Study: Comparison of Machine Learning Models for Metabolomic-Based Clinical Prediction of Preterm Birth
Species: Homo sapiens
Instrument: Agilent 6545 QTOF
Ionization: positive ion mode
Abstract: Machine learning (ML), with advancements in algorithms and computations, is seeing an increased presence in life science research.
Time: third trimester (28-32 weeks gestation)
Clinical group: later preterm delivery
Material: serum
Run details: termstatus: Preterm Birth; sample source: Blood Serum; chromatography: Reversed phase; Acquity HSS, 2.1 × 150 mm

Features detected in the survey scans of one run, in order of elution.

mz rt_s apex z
98.961 37 4.8e2 -
157.083 43 8.7e2 -
93.504 44 5.0e2 -
73.532 44 2.9e3 -
126.999 45 1.7e3 -
168.025 45 1.0e3 -
149.953 45 2.5e3 -
91.014 45 2.2e3 -
151.949 45 1.4e3 -
72.990 45 4.8e2 -
153.948 45 9.8e2 -
66.018 45 8.9e2 -
74.032 45 5.9e2 -
224.126 45 5.0e2 -
309.164 46 2.9e3 -
68.982 46 9.3e2 -
190.979 46 8.2e2 -
130.086 46 2.5e3 -
146.081 46 7.3e2 -
116.070 46 6.8e2 -
133.097 46 6.7e2 -
295.149 46 5.1e2 -
198.940 46 4.9e2 -
156.077 46 1.7e3 -
64.016 46 4.8e2 -
331.145 47 8.7e2 -
169.095 47 1.4e3 -
272.943 47 1.1e3 -
204.957 47 9.3e2 -
288.921 47 9.0e2 -
243.941 47 7.8e2 -
220.933 47 7.0e2 -
310.185 47 6.5e2 -
408.917 47 5.9e2 -
340.930 48 5.4e2 -
189.160 48 2.1e3 -
608.871 48 6.0e2 -
355.056 48 5.6e2 -
177.060 48 5.0e2 -
327.050 49 2.0e3 -
287.069 49 5.5e2 -
259.063 49 8.4e2 -
744.844 49 6.1e2 -
200.040 49 5.9e2 -
974.810 49 2.5e3 -
872.828 49 8.7e2 -
353.127 49 7.0e2 -
212.041 49 7.0e2 -
940.816 49 6.2e2 -
668.867 50 1.5e3 -
736.854 50 1.3e3 -
446.885 50 1.1e3 -
378.898 50 1.1e3 -
804.841 50 9.6e2 -
600.879 50 8.7e2 -
310.911 50 6.0e2 -
514.873 50 5.7e2 -
582.859 50 5.4e2 -
650.847 50 5.1e2 -
448.177 50 2.0e3 -
454.202 50 9.3e2 -
221.018 50 3.3e3 -
484.052 50 2.6e3 -
692.832 50 1.9e3 -
552.039 50 8.8e2 -
352.896 51 3.2e3 -
488.870 51 2.9e3 -
556.857 51 2.5e3 -
624.845 51 2.1e3 -
422.880 51 1.2e3 -
284.909 51 1.1e3 -
614.816 51 1.0e3 -
232.896 51 9.9e2 -
478.841 51 9.7e2 -
546.828 51 9.4e2 -
354.893 51 9.0e2 -
682.803 51 8.3e2 -
553.166 51 8.1e2 -
480.839 51 5.5e2 -
673.167 51 5.0e2 -
410.854 51 1.5e3 -
412.851 51 8.3e2 -
344.865 51 5.6e2 -
536.799 51 5.5e2 -
468.812 51 5.1e2 -
342.867 52 9.9e2 -
400.826 52 7.8e2 -
402.822 52 7.6e2 -
274.880 52 7.4e2 -
364.052 52 8.5e2 -
406.036 52 5.6e2 -
334.835 52 5.0e2 -
208.891 52 1.1e3 -
391.120 52 5.6e2 -
332.838 52 5.4e2 -
206.893 53 2.0e3 -
392.793 53 7.2e2 -
266.849 53 6.8e2 -
264.851 53 6.7e2 -
225.034 53 5.2e2 -
219.026 54 1.2e3 -
383.114 54 2.2e3 -
90.091 55 1.4e3 -
193.155 55 9.4e2 -
316.775 55 8.0e2 -
96.922 55 7.8e2 -
370.739 55 6.6e2 -
129.102 55 6.3e2 -
490.650 55 6.0e2 -
488.653 55 5.5e2 -
189.134 55 5.5e2 -
492.647 55 5.1e2 -
200.858 55 4.9e2 -
256.820 55 2.9e3 -
254.823 55 2.2e3 -
314.778 55 1.3e3 -
258.817 55 1.3e3 -
372.736 55 1.3e3 -
430.695 55 1.1e3 -
318.968 55 1.0e3 -
432.691 55 9.4e2 -
156.042 55 7.0e2 -
434.688 55 5.6e2 -
137.071 55 4.8e2 -
154.058 55 1.8e3 -
374.733 55 9.5e2 -
378.924 55 8.8e2 -
376.926 55 8.2e2 -
312.781 55 7.7e2 -
152.022 55 7.5e2 -
320.966 55 7.2e2 -
106.086 55 5.2e2 -
80.947 56 3.0e3 -
198.862 56 1.7e3 -
160.034 56 5.9e2 -
138.906 56 5.5e2 -
196.864 56 1.6e3 -
261.011 56 1.3e3 -
316.110 56 6.8e2 -
494.840 56 5.9e2 -
140.903 56 4.8e2 -
82.945 56 9.3e2 -
214.140 57 1.4e3 -
116.039 57 8.8e2 -
396.007 57 7.6e2 -
340.046 57 1.4e3 -
251.195 57 6.4e2 -
164.029 57 5.5e2 -
263.007 57 4.8e2 -
158.117 58 1.6e3 -
145.105 58 9.8e2 -
191.077 58 5.8e2 -
231.169 58 5.4e2 -
153.102 58 5.0e2 -
156.101 58 4.9e2 -
276.215 58 2.7e3 1
203.141 58 1.6e3 -
302.124 58 1.3e3 -
143.118 58 1.3e3 -
123.091 58 1.0e3 -
176.127 58 9.6e2 -
116.106 58 9.3e2 -
215.175 58 7.7e2 -
208.153 58 7.0e2 -
146.092 58 5.9e2 -
270.957 58 5.6e2 -
398.004 58 5.3e2 -
102.127 58 5.0e2 -
208.069 58 3.0e3 -
186.112 58 1.9e3 -
158.153 58 1.7e3 -
154.084 58 1.7e3 -
174.149 58 1.6e3 -
180.101 58 1.3e3 -
215.139 58 1.1e3 -
184.107 58 7.9e2 -
231.144 58 7.7e2 -
224.089 58 7.7e2 -
110.071 58 7.6e2 -
208.093 58 6.3e2 -
262.065 58 5.1e2 -
241.154 59 1.9e3 1
169.058 59 9.4e2 -
282.095 59 1.4e3 -
320.157 59 8.3e2 -
249.155 59 7.2e2 -
537.192 59 6.9e2 -
228.126 59 5.9e2 -
172.133 59 5.7e2 -
217.154 59 5.3e2 -
178.107 59 2.1e3 -
291.104 59 2.0e3 -
120.065 59 1.2e3 -
227.102 59 5.4e2 -
346.120 59 5.3e2 -
147.119 59 5.2e2 -
148.060 59 4.8e2 -
291.067 60 1.4e3 -
170.079 60 1.0e3 -
282.118 60 7.1e2 -
